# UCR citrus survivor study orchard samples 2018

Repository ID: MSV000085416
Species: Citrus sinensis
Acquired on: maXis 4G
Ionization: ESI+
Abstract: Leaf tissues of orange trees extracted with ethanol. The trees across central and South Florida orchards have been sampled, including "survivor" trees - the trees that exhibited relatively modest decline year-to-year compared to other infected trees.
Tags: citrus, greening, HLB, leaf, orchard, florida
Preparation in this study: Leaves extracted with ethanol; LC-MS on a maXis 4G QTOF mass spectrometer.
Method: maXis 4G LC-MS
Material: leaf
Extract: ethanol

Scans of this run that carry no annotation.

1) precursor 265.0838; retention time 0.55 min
strong (>30%): 85.0286 136.0617 145.0510 163.0600
medium (5-30%): 97.0275 99.0423 127.0385 229.0951 265.0832
weak (<5%): 119.0366

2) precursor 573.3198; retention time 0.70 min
strong (>30%): 243.1710 327.1610 345.2418 349.1430
medium (5-30%): 81.0321 125.0583 135.1163 147.0469 183.0971 203.1846 244.1770 261.1875 346.2417
weak (<5%): 328.1668

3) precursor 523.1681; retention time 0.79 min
strong (>30%): 259.0952 265.0840 281.0770
medium (5-30%): 147.0448 175.0446 188.0705 205.0939 219.0152 260.1077 266.0869 267.1012 267.1589 296.1575 299.0937

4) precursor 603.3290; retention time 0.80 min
strong (>30%): 81.0321 125.0569 147.0432 233.0288 243.1707 327.1619 345.2378 349.1381
medium (5-30%): 247.1293 257.0280 259.1027 277.0190 346.2364 365.1121

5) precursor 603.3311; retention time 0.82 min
strong (>30%): 147.0451 345.2415 346.2466 349.1404
medium (5-30%): 125.0574 183.1015 188.0684 217.0841 243.1763 245.1179 259.0924 327.1628 350.1442 379.0671

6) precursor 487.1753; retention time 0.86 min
strong (>30%): 229.0858 259.0970
medium (5-30%): 189.0546 217.0499 229.0501 243.1015 245.1204 260.0996
weak (<5%): 193.0481 201.0529 227.0732 230.0869 244.1039

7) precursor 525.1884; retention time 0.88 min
strong (>30%): 265.0811 267.0994 281.0788 523.1357
medium (5-30%): 147.0453 188.0694 205.0972 229.0851 231.0979 262.1049 266.0870 267.0478 283.0922 299.0909

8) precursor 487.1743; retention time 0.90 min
strong (>30%): 243.1015 259.0966
medium (5-30%): 189.0562 217.0492 229.0498 229.0873 230.0889 245.1170 260.0992
weak (<5%): 227.0701

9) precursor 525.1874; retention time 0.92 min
strong (>30%): 265.0827 281.0786 299.0886 523.1407
medium (5-30%): 187.0415 188.0684 205.0948 266.0841 267.0963 282.0761 285.1108 295.1616 297.0578 303.0538

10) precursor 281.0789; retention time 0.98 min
strong (>30%): 281.0805
medium (5-30%): 110.0732 115.9871 135.0018 177.0079 181.0497 201.0078 218.0870 235.0059 240.0941 253.0666 258.0834 267.0880 270.9886

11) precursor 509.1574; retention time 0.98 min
strong (>30%): 251.0677 281.0795
medium (5-30%): 183.0654 225.0776 252.0750 265.0822 269.0763 282.0840 299.0894 300.0940
weak (<5%): 285.1100 345.2365

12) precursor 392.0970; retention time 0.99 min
strong (>30%): 230.0419 392.0997
medium (5-30%): 119.0502 136.0685 204.0786 234.0731 234.1070 245.1188 259.0916 308.1489 344.1214 349.1460 371.1079 380.0702

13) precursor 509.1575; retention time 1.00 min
strong (>30%): 251.0689 281.0787
medium (5-30%): 225.0766 252.0723 265.0849 267.0963 269.0817 282.0811 299.0897
weak (<5%): 122.0293 155.0711 177.0541

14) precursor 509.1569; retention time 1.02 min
strong (>30%): 251.0680 281.0785
medium (5-30%): 183.0642 225.0745 252.0724 265.0850 267.0999 269.0809 282.0823 299.0894
weak (<5%): 300.0895

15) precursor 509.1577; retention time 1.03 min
strong (>30%): 251.0697 281.0795
medium (5-30%): 225.0762 252.0750 265.0832 267.1010 269.0808 282.0820 299.0900 300.0962
weak (<5%): 183.0653 259.0980

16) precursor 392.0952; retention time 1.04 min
strong (>30%): 392.0926
medium (5-30%): 113.0651 152.0557 174.0645 177.0527 178.9987 189.0847 203.0568 227.0668 230.0467 230.0859 234.0698 297.0922 379.1215

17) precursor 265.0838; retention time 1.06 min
strong (>30%): 91.0564 149.0206 163.0693 166.0509 170.0406 175.0290 177.0528 194.0617 200.0321 200.9445 219.0465 222.0795 225.0553 263.2050

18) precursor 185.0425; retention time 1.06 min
strong (>30%): 170.0381 179.0443 185.0459
medium (5-30%): 81.0329 120.8895 125.0267 132.0155 142.0526 142.9647 144.0011 152.0316 164.0454 171.0470 179.9528

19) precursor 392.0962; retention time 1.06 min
strong (>30%): 392.0987
medium (5-30%): 101.0590 135.0454 149.0239 185.0632 214.0593 229.0834 230.0406 234.1020 308.1671 347.1833 349.1403 354.0671 370.0999

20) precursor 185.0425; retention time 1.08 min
strong (>30%): 152.0301 185.0424
medium (5-30%): 101.0435 123.0290 128.0636 138.0779 141.0611 143.0241 143.9946 157.0967 159.0447 161.0361 170.0435 183.0670

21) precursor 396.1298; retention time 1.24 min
strong (>30%): 234.0767 396.1304
medium (5-30%): 175.0633 234.1140 235.0804 308.1708 394.2074
weak (<5%): 189.0796

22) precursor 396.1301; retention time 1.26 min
strong (>30%): 232.0974 234.0766 234.1127 396.1307
medium (5-30%): 174.0571 175.0634 189.0780 190.0861 235.0818 235.1134 308.1716 394.1550 394.2068
weak (<5%): 216.1004

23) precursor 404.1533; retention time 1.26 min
strong (>30%): 404.1521
medium (5-30%): 147.0442 177.0531 188.0680 287.1121 393.0982 402.1596
weak (<5%): 127.0373 136.0383 185.0451 229.0862 242.1010 280.0859 298.0910

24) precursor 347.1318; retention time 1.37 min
strong (>30%): 347.1290
medium (5-30%): 81.0298 85.0272 116.0761 117.0825 125.0567 127.0381 135.0460 143.0737 147.0455 163.1534 185.0788 243.1693 331.0646

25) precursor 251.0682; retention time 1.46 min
strong (>30%): 251.0642
medium (5-30%): 76.0651 79.0553 81.0686 107.0857 131.0933 145.0997 147.0432 151.0393 179.0453 185.1650 198.1632 234.9897 239.0060

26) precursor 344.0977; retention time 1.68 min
strong (>30%): 134.0599
medium (5-30%): 125.0575 135.0639 243.1732 344.0955
weak (<5%): 81.0313

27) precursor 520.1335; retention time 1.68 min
strong (>30%): 193.0496 209.0455
medium (5-30%): 85.0256 194.0521 207.0663 210.0498 215.0298 229.0477 252.0847 259.0981 265.0852 331.0990 355.1033 520.1364

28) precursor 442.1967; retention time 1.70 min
strong (>30%): 192.0653 315.1339 442.1984
medium (5-30%): 119.0724 193.0492 229.0857 252.1006 254.1160 269.1301 298.1099 316.1393 369.1824 414.2038 425.1765

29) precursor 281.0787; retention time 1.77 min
strong (>30%): 281.0760
medium (5-30%): 85.0291 95.0839 120.0461 132.0750 132.0983 145.0498 163.0860 166.0489 171.1093 179.0702 195.1071 203.0740 234.0860

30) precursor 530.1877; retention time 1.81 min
strong (>30%): 222.0764
medium (5-30%): 207.0556 223.0792 384.1311 527.1730

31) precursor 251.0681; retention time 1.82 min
strong (>30%): 120.0807 188.0723 206.0810
medium (5-30%): 118.0622 146.0585 151.0366 192.0703 207.0861 251.0656
weak (<5%): 189.0749 234.0784

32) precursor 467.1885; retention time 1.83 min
strong (>30%): 222.0754 289.0555 467.1892
medium (5-30%): 176.0708 207.0518 223.0581 229.0857 243.1047 290.1624 306.1249 315.1153 465.1362 465.1931 465.2294

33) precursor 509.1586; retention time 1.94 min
strong (>30%): 207.0657 229.0857 251.0691 281.0799
medium (5-30%): 175.0382 187.0380 208.0672 230.0948 252.0695 259.0952 265.0860 282.0825 299.0884 391.1395

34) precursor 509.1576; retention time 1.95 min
strong (>30%): 229.0867 281.0788
medium (5-30%): 175.0393 187.0396 207.0677 208.0668 230.0914 251.0685 259.0970 265.0869 269.0817 391.1407
weak (<5%): 201.0582

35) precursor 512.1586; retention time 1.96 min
strong (>30%): 229.0862
medium (5-30%): 175.0387 187.0399 230.0904 251.0683 281.0804 391.1401
weak (<5%): 259.0964

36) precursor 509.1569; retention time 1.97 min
strong (>30%): 229.0860
medium (5-30%): 175.0383 187.0403 207.0646 230.0898 251.0682 281.0807 299.0885 391.1393

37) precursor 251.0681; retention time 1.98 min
strong (>30%): 120.0811 206.0822 251.0690
medium (5-30%): 128.0450 146.0582 163.0758 188.0702 191.0700 205.0822 206.1241 207.0807 231.0570 234.0715 235.0979

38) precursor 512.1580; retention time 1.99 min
strong (>30%): 229.0859 281.0789
medium (5-30%): 159.0449 193.0504 207.0656 230.0906 251.0677 265.0812 282.0812 299.0883 391.1413 392.1469 510.2038
weak (<5%): 175.0396

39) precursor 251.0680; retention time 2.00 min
strong (>30%): 120.0798 135.0439 163.0746 205.0838 206.0830
medium (5-30%): 81.0722 97.0313 177.0504 187.0781 188.0764 191.0701 233.0823 234.0842 235.0916

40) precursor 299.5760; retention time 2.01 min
strong (>30%): 175.0396 193.0489 289.1136
medium (5-30%): 87.0451 134.1035 149.0586 164.0492 223.0943 227.0354 229.0860 231.1040 238.0344 288.0700 288.1029

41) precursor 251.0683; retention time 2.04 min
strong (>30%): 251.0679
medium (5-30%): 81.0376 101.0443 105.0540 147.0441 161.0977 195.0661 205.0871 231.0924 233.0859 233.1123 233.1623 238.1125 249.1064

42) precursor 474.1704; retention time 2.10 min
strong (>30%): 127.0325 185.0984 207.0654 223.0602 229.0865 430.1801 474.1663
medium (5-30%): 126.0246 175.0388 186.1036 203.0715 207.1395 230.0920 431.1819

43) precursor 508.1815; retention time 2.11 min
strong (>30%): 242.1180 260.1277 281.0779 508.1849
medium (5-30%): 175.0385 188.0695 207.0651 210.0912 212.0693 229.0855 243.1196 251.0706 269.0788 299.0892

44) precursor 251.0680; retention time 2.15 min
strong (>30%): 251.0673
medium (5-30%): 75.0334 84.0453 98.0316 117.0689 120.0805 129.0724 132.0840 159.0806 171.0828 173.0582 189.0283 205.0861 249.1102

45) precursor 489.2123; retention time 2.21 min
strong (>30%): 259.0973 443.1579
medium (5-30%): 177.0565 229.0495 229.0871 243.1010 245.1175 260.0996 263.0952 265.0816 281.1073 299.1164 461.1709 487.2196

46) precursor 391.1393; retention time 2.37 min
strong (>30%): 229.0865
medium (5-30%): 148.0609 175.0387 187.0392 203.0721 227.0303 230.0879
weak (<5%): 245.0809

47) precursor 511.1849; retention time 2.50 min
strong (>30%): 281.0779 425.1418 511.1826
medium (5-30%): 245.0818 251.0682 282.0809 299.0898 426.1478 508.1830
weak (<5%): 223.0997 242.1173 247.0936 335.0950 509.1870

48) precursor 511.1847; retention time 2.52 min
strong (>30%): 281.0773 511.1874
medium (5-30%): 175.0381 229.0877 245.0790 247.0943 251.0662 269.0808 299.0882 397.1682 425.1399 426.1463 493.1298 509.1712

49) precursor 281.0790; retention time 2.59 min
strong (>30%): 281.0769
medium (5-30%): 98.9762 147.1189 148.0041 192.0855 199.0635 203.1800 212.0525 223.1927 237.1086 245.1293 256.1045 259.0973 260.0870

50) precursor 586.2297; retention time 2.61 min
strong (>30%): 218.1175 380.1701 586.2292
medium (5-30%): 119.0494 147.0437 175.0377 200.1054 207.0642 219.1210 261.0768 329.0456 345.2343 381.1733 583.2776

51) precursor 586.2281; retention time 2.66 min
strong (>30%): 380.1701 586.2279
medium (5-30%): 175.0387 207.0653 218.1170 261.0749 381.1740 465.1365
weak (<5%): 147.0428 174.0921 200.1080 219.1215 336.1426 583.2716

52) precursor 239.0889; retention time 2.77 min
strong (>30%): 239.0901
weak (<5%): 91.0532 105.0339 117.0686 121.0661 139.0277 149.9862 159.0492 160.1177 177.1293 189.1559 195.0640 203.9924 221.1559

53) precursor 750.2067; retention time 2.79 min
strong (>30%): 207.0653
medium (5-30%): 119.0507 147.0437 175.0394 208.0699 219.0655 261.0759 351.1096 369.1176 409.1105 495.1487 750.2055
weak (<5%): 243.0652 370.1288

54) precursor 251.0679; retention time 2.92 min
strong (>30%): 251.0667
medium (5-30%): 190.0580 195.0663 226.1758
weak (<5%): 107.0884 175.0609 189.0601 189.1634 201.0078 202.1098 229.1089 233.1009 238.0768 241.0766

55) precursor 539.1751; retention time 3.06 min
strong (>30%): 245.0811
medium (5-30%): 195.1144 215.1072 246.0834 281.0773 283.0572 299.0928 539.1774
weak (<5%): 121.1001 191.0336 203.0332 207.0661

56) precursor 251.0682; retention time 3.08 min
strong (>30%): 251.0709
medium (5-30%): 101.0587 105.0316 109.0658 128.0611 133.1016 140.1400 143.0892 190.0565 196.0729 201.0620 219.9201 221.0656 234.1105

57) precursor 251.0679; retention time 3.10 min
strong (>30%): 251.0716
medium (5-30%): 85.0652 97.0290 121.0654 129.0689 142.0346 144.0868 145.1019 173.1327 191.0254 195.0686 224.1465 230.0626 234.1553

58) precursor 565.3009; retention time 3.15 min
strong (>30%): 256.1337 274.1445
medium (5-30%): 175.0415 189.0555 207.0655 208.0690 226.0859 243.1009 261.1111 327.1566 427.2440 436.1980 445.2600 563.1752

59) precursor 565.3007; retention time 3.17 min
strong (>30%): 256.1335
medium (5-30%): 141.0887 189.0549 207.0667 224.1065 226.0851 243.1074 257.1367 261.1125 274.1436 427.2544
weak (<5%): 176.0744 409.2287 506.2818

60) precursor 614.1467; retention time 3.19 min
strong (>30%): 175.0381 177.0332 189.0518 207.0653 234.1117 249.0355 273.0593
medium (5-30%): 119.0873 192.1467 208.0671 246.0738 247.0401 307.0871 580.1442

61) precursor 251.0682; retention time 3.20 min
strong (>30%): 251.0697
medium (5-30%): 91.0530 95.0476 111.0075 120.0431 150.0617 160.0381 166.0500 179.0032 179.0368 191.1122 195.0798 207.1198 215.1165

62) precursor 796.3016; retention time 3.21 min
strong (>30%): 105.0334 224.1067 242.1180
medium (5-30%): 127.0392 207.0661 225.1101 243.1219
weak (<5%): 656.2353

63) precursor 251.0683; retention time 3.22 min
strong (>30%): 251.0682
medium (5-30%): 120.0460 121.0326 162.1371 183.0776 195.0670
weak (<5%): 111.1094 134.1003

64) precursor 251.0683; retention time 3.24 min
strong (>30%): 251.0671
medium (5-30%): 95.0882 123.0388 175.9750 187.0329 202.0630 207.0614 217.1534 218.9981 229.0834
weak (<5%): 187.2218 193.0791 201.1376 235.1281

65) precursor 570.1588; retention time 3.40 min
strong (>30%): 177.0332 226.0548 404.0965 552.1508
medium (5-30%): 147.0441 179.0469 231.0481 275.0532 276.1590 306.0732 329.0609 345.2435 405.1017 553.1496

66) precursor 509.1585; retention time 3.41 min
strong (>30%): 251.0672 281.0789 507.2220
medium (5-30%): 176.0727 183.0798 204.0656 216.0679 243.1036 245.0617 260.1258 269.0847 282.0795 289.0579 299.0892

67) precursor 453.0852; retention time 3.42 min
strong (>30%): 203.0705
medium (5-30%): 175.0388 187.0387 204.0737 229.0832 245.0819
weak (<5%): 246.0835

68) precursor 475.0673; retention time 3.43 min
strong (>30%): 229.0868 475.0676
medium (5-30%): 175.0404 203.0694 230.0893 245.1198 251.0674 267.0598 269.0790 285.0719 473.1805 473.2134
weak (<5%): 213.0579 472.2456

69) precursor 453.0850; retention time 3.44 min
strong (>30%): 203.0703 245.0809
medium (5-30%): 175.0387 187.0396 204.0738
weak (<5%): 246.0842

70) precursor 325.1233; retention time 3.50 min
strong (>30%): 134.0598 265.0844 325.1240
medium (5-30%): 135.0633 160.0754 239.0690 241.0507 259.0964 266.0912 271.1019 285.1112 293.0796 297.1099 307.0995

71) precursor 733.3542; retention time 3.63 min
strong (>30%): 664.3419 692.3384 693.3419 714.3800
medium (5-30%): 169.1348 305.1584 376.6685 377.1692 468.2210 550.3000 665.3480 708.3682 715.3754 733.3475

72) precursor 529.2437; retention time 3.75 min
strong (>30%): 134.0592 207.0651 238.1436 269.0794 280.1542 290.1215 400.1964 469.2136 529.2465
medium (5-30%): 115.0377 145.0948 152.0673 162.0503 281.0797

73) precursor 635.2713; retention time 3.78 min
strong (>30%): 127.0389 175.0347 206.0769 207.0680 223.1520 229.0858 245.0803 386.2048 395.1864 411.2281 431.2029 519.1682 617.2614 635.2776

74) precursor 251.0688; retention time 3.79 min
strong (>30%): 251.0667
medium (5-30%): 123.0422 135.0782 159.0830 191.0227 195.0611 204.0363 206.8410 218.9668 233.1207 243.0996
weak (<5%): 233.1467

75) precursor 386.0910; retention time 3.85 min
strong (>30%): 264.0550 273.0601
medium (5-30%): 134.0590 203.0737 234.1068 243.1147 255.1188 264.2029 274.0613 277.0408 319.0579 324.1494 351.1048 383.2477

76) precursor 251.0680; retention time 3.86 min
strong (>30%): 251.0688
medium (5-30%): 105.0686 120.0420 121.0211 124.0813 139.0398 146.0587 165.0523 192.1925 195.0636 197.0635 206.0710 213.0460 249.1583

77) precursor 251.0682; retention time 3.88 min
strong (>30%): 251.0674
medium (5-30%): 105.0331 107.0878 111.0792 117.0838 146.0618 160.0426 163.0477 174.0503 185.0987 192.0434 207.0661 227.1201 235.1580

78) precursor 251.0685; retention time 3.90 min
strong (>30%): 85.0652 166.0508 251.0691
medium (5-30%): 81.0667 120.0505 147.0519 149.0480 164.0642 167.0571 171.0303 177.0903 179.1067 195.1004 206.0215

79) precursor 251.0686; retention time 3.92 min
strong (>30%): 251.0710
medium (5-30%): 85.0638 121.0275 122.1013 135.0870 161.0922 162.0992 166.0497 178.0526 180.1099 191.1008 199.0794 205.0874 238.0856

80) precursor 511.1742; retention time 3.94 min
strong (>30%): 251.0695 283.0966
medium (5-30%): 252.0707 269.0791 281.0785 284.0995 289.0511 299.0914 301.1077 509.2363
weak (<5%): 243.1020

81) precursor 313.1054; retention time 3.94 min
strong (>30%): 145.0634 175.0374 243.1014 246.1154 247.1153
medium (5-30%): 107.0841 123.0368 133.1023 205.1060 226.0884 251.1983 257.0836 283.1059 290.0800

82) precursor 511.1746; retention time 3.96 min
strong (>30%): 176.0712 188.0701 244.1338 251.0697 262.1442 269.0795 281.0800 289.0505 509.2354
medium (5-30%): 160.0781 261.1126 263.1497 283.0895 299.0927

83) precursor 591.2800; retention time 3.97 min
strong (>30%): 145.1012 171.1181 175.0405 199.1119 203.0698 207.0642 223.1413 273.0656 349.1388 407.2188 425.2354 435.2177 453.2344 472.2485

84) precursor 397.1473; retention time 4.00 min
strong (>30%): 397.1458
medium (5-30%): 325.1258
weak (<5%): 85.0308 130.8303 150.0536 166.0506 175.0429 242.0676 249.1056 273.0572 277.0548 303.1463 326.1326 331.0496

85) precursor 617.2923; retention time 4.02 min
strong (>30%): 213.0909
medium (5-30%): 195.0807 198.0672 214.0936 329.1400 354.0973 375.1451
weak (<5%): 142.0762 185.0964 207.0671 355.1006 357.1310

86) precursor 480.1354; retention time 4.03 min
strong (>30%): 203.0722 251.0682 252.0716 272.1290
medium (5-30%): 85.0293 133.1033 172.0784 175.0397 188.0722 202.0851 239.0892 269.0792 273.1373 480.1328

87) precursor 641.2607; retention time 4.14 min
strong (>30%): 121.0650 161.0604 173.0983 185.1311 207.1114 227.1427 274.0709 288.0839 380.2524 391.1945 437.1936 535.2343 581.2384 639.2827

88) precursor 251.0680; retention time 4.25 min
strong (>30%): 251.0685
medium (5-30%): 158.1022 161.1271 166.0836 168.0760 173.0897 181.0151 182.0441 189.1631 209.0845 214.9855 230.0919 231.0448 249.0885

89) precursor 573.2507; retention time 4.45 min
strong (>30%): 573.2512
medium (5-30%): 296.1243 297.1109 343.1388
weak (<5%): 99.0438 161.1340 175.0383 215.0792 243.1755 298.1120 299.1150 344.1744 345.2393 501.2260

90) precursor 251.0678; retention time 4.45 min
strong (>30%): 166.0865 232.1343
medium (5-30%): 105.0341 106.0666 107.0489 131.0501 134.0586 135.0701 167.0863 173.0942 174.0981 190.0865 201.1155 251.0674

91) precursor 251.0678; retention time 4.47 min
strong (>30%): 166.0843 232.1382 251.0683
medium (5-30%): 105.0357 107.0676 109.0651 123.0377 131.0531 135.0675 148.0752 173.0994 177.0041 190.0826 194.0965
